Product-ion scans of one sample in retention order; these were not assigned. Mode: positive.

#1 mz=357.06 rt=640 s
m/z 266.9995 (I=40) m/z 267.9990 (I=39) m/z 268.9959 (I=100) m/z 269.9778 (I=3) m/z 270.9752 (I=9) m/z 285.0101 (I=24) m/z 286.0096 (I=21) m/z 287.0065 (I=54) m/z 338.8055 (I=6) m/z 340.0392 (I=3) m/z 341.0357 (I=9)

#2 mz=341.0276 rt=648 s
m/z 119.9511 (I=4) m/z 322.0351 (I=10) m/z 323.0190 (I=100) m/z 324.9867 (I=45)

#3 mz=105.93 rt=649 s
m/z 51.9034 (I=14) m/z 73.9449 (I=49) m/z 75.9707 (I=18) m/z 80.0066 (I=17) m/z 86.1182 (I=14) m/z 87.9445 (I=100) m/z 100.0765 (I=16) m/z 100.9297 (I=17) m/z 102.9481 (I=25)

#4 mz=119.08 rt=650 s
m/z 72.9372 (I=13) m/z 74.9527 (I=100) m/z 90.9476 (I=13) m/z 90.9640 (I=8) m/z 98.9561 (I=11) m/z 100.9321 (I=89) m/z 100.9567 (I=15) m/z 109.8710 (I=8) m/z 113.8893 (I=8)

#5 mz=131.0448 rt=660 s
m/z 102.9482 (I=5) m/z 112.9560 (I=100) m/z 119.9511 (I=13) m/z 120.0238 (I=3)

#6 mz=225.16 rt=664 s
m/z 96.0807 (I=3) m/z 98.0965 (I=100) m/z 105.0335 (I=10) m/z 119.9511 (I=4) m/z 140.9769 (I=3) m/z 147.0442 (I=11) m/z 196.1333 (I=29) m/z 198.1490 (I=10) m/z 202.0045 (I=3) m/z 207.1493 (I=12) m/z 208.1333 (I=48) m/z 211.0093 (I=4)

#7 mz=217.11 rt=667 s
m/z 111.0442 (I=7) m/z 111.0805 (I=4) m/z 136.0633 (I=5) m/z 155.0704 (I=100) m/z 173.0810 (I=45) m/z 199.0967 (I=44)

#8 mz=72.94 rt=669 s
m/z 50.9949 (I=89) m/z 51.3692 (I=97) m/z 60.6476 (I=95) m/z 61.6606 (I=97) m/z 63.6632 (I=99) m/z 65.4682 (I=87) m/z 66.8490 (I=92) m/z 68.4016 (I=100)

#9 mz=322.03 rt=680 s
m/z 223.0394 (I=6) m/z 251.0343 (I=50) m/z 295.0241 (I=66) m/z 304.0245 (I=100) m/z 305.0279 (I=3)

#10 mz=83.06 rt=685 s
m/z 56.0496 (I=100) m/z 58.0589 (I=14) m/z 62.9177 (I=19) m/z 81.0962 (I=19)

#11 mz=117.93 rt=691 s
m/z 51.9140 (I=32) m/z 61.9596 (I=36) m/z 66.0392 (I=36) m/z 72.9375 (I=34) m/z 73.9428 (I=35) m/z 73.9450 (I=59) m/z 85.9456 (I=73) m/z 90.9218 (I=41) m/z 99.9351 (I=100) m/z 103.9070 (I=36) m/z 105.9350 (I=73)

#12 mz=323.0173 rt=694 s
m/z 223.0395 (I=5) m/z 251.0344 (I=49) m/z 295.0243 (I=65) m/z 304.0247 (I=58) m/z 305.0282 (I=12) m/z 323.0193 (I=100)

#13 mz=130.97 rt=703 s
m/z 112.9560 (I=100) m/z 119.9510 (I=14) m/z 130.9666 (I=49)

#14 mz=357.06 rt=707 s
m/z 258.9512 (I=5) m/z 266.9994 (I=31) m/z 267.9988 (I=28) m/z 268.9959 (I=100) m/z 270.9750 (I=8) m/z 285.0100 (I=19) m/z 286.0097 (I=14) m/z 287.0064 (I=54) m/z 324.0269 (I=4) m/z 338.8053 (I=9) m/z 341.0353 (I=9)

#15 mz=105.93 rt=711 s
m/z 60.9594 (I=14) m/z 71.9557 (I=16) m/z 73.9450 (I=31) m/z 78.9923 (I=12) m/z 85.0469 (I=13) m/z 87.9446 (I=100) m/z 92.8765 (I=14) m/z 103.0555 (I=14)

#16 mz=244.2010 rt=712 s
m/z 100.1121 (I=10) m/z 117.1387 (I=3) m/z 197.9014 (I=4) m/z 209.1651 (I=99) m/z 226.1916 (I=3) m/z 227.1757 (I=100)

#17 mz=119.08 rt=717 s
m/z 72.9349 (I=7) m/z 72.9371 (I=13) m/z 74.9528 (I=100) m/z 76.9545 (I=6) m/z 90.9475 (I=12) m/z 91.0542 (I=10) m/z 100.9321 (I=81) m/z 100.9566 (I=12) m/z 107.9535 (I=5)

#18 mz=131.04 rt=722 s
m/z 102.9483 (I=4) m/z 112.9560 (I=100) m/z 119.9512 (I=12)

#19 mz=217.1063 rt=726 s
m/z 111.0442 (I=6) m/z 111.0805 (I=4) m/z 136.0633 (I=4) m/z 155.0704 (I=100) m/z 173.0810 (I=44) m/z 199.0967 (I=47)

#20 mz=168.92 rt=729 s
m/z 55.9763 (I=11) m/z 56.9005 (I=13) m/z 82.0068 (I=12) m/z 93.8819 (I=12) m/z 105.9351 (I=22) m/z 106.9012 (I=12) m/z 109.0646 (I=25) m/z 119.9512 (I=100) m/z 120.0236 (I=30) m/z 123.0806 (I=27) m/z 123.1170 (I=32) m/z 127.0392 (I=42) m/z 128.9548 (I=11) m/z 130.8583 (I=11) m/z 134.8889 (I=13) m/z 150.9082 (I=39) m/z 150.9147 (I=45) m/z 151.0381 (I=17) m/z 151.0755 (I=40) m/z 151.1119 (I=33) m/z 151.8955 (I=32) m/z 153.8939 (I=13)

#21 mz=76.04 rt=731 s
m/z 51.1470 (I=49) m/z 55.4619 (I=44) m/z 56.0199 (I=51) m/z 59.0366 (I=100) m/z 60.1931 (I=49) m/z 60.7647 (I=47) m/z 61.8701 (I=45) m/z 64.5013 (I=36) m/z 65.5739 (I=41) m/z 66.1481 (I=52) m/z 66.2560 (I=40) m/z 69.0650 (I=49) m/z 69.7389 (I=42) m/z 72.9336 (I=49) m/z 73.9979 (I=53)

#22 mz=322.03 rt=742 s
m/z 223.0393 (I=9) m/z 251.0342 (I=68) m/z 295.0240 (I=91) m/z 304.0244 (I=100) m/z 305.0277 (I=5)

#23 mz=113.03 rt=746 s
m/z 57.0210 (I=21) m/z 60.0340 (I=16) m/z 95.0492 (I=100) m/z 95.0856 (I=30)

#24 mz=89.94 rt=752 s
m/z 62.8926 (I=7) m/z 64.0603 (I=7) m/z 68.9934 (I=14) m/z 71.9925 (I=12) m/z 77.9988 (I=100) m/z 78.9989 (I=45) m/z 82.9966 (I=53) m/z 83.9967 (I=17) m/z 87.0041 (I=44) m/z 88.0042 (I=28)

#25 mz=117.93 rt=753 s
m/z 55.9345 (I=62) m/z 56.9329 (I=25) m/z 68.9005 (I=23) m/z 69.0623 (I=23) m/z 71.9281 (I=22) m/z 73.9449 (I=58) m/z 80.0585 (I=26) m/z 85.9453 (I=65) m/z 96.1152 (I=27) m/z 96.8927 (I=27) m/z 99.9352 (I=100) m/z 100.0755 (I=24) m/z 102.9415 (I=25) m/z 104.8707 (I=23)

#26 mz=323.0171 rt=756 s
m/z 223.0393 (I=6) m/z 251.0343 (I=48) m/z 295.0241 (I=64) m/z 304.0245 (I=56) m/z 305.0280 (I=11) m/z 323.0190 (I=100)

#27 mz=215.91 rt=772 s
m/z 69.0256 (I=5) m/z 82.0688 (I=6) m/z 117.1452 (I=6) m/z 119.9511 (I=37) m/z 136.0634 (I=18) m/z 152.1184 (I=5) m/z 171.9300 (I=14) m/z 172.9979 (I=5) m/z 173.9730 (I=7) m/z 174.9562 (I=9) m/z 185.0831 (I=10) m/z 187.0866 (I=42) m/z 188.0706 (I=31) m/z 188.0900 (I=11) m/z 191.8940 (I=7) m/z 197.9012 (I=100) m/z 197.9613 (I=10) m/z 197.9717 (I=8) m/z 198.0548 (I=34) m/z 200.0938 (I=9) m/z 203.9075 (I=6) m/z 215.9117 (I=54)

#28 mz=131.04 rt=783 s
m/z 102.9483 (I=4) m/z 112.9559 (I=100) m/z 119.9510 (I=11)

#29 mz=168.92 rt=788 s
m/z 55.9178 (I=19) m/z 75.9457 (I=20) m/z 76.9680 (I=20) m/z 90.9462 (I=27) m/z 99.0572 (I=20) m/z 107.0025 (I=20) m/z 109.0652 (I=38) m/z 111.0765 (I=21) m/z 119.9510 (I=100) m/z 123.0803 (I=47) m/z 124.9568 (I=20) m/z 125.8565 (I=22) m/z 127.0391 (I=85) m/z 128.8375 (I=19) m/z 150.9079 (I=39) m/z 150.9147 (I=77) m/z 151.0387 (I=24) m/z 151.0755 (I=65) m/z 151.1118 (I=72) m/z 151.8957 (I=72)

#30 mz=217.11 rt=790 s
m/z 111.0441 (I=7) m/z 111.0805 (I=4) m/z 136.0633 (I=4) m/z 155.0704 (I=100) m/z 173.0809 (I=44) m/z 199.0966 (I=44)

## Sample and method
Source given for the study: environmental samples
Acquired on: LTQ Orbitrap Velos Pro
Microcosm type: biotic
Setting: East Elk stream
Health: hydraulic fracturing unimpacted
Time: day 0
Material: stream water
Treatment: DBNPA biocide
Title: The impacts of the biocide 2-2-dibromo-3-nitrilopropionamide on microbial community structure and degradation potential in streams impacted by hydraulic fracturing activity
